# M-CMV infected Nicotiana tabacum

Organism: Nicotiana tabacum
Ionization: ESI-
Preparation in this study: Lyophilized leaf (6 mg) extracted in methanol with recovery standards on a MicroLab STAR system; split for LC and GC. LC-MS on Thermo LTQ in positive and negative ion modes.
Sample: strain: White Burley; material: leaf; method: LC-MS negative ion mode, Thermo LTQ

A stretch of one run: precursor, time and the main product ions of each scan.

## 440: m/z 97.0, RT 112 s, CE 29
52.7 (100)
83.9 (4)

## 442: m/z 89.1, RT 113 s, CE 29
74.9 (1)
88.9 (100)

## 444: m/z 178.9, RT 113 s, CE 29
86.8 (5)
88.7 (22)
101.0 (6)
112.8 (6)
116.9 (5)
118.8 (22)
124.9 (5)
130.7 (10)
132.8 (17)
134.8 (100)
142.9 (41)
148.8 (6)
160.2 (5)
160.9 (78)

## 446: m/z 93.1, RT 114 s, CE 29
60.9 (1)
92.8 (100)

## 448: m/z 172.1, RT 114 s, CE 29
153.0 (42)
154.0 (100)
172.1 (89)

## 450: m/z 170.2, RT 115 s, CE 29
152.0 (41)
153.0 (100)
154.1 (5)
170.2 (31)

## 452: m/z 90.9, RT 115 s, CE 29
89.7 (10)
90.7 (100)

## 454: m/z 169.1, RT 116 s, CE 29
151.0 (5)
152.0 (100)
153.0 (49)
168.9 (19)

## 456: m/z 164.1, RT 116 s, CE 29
147.0 (67)
163.9 (100)

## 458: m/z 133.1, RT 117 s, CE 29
114.8 (2)
132.8 (100)

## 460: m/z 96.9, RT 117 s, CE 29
52.7 (2)
96.7 (100)

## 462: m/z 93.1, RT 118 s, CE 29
92.0 (6)
92.7 (100)
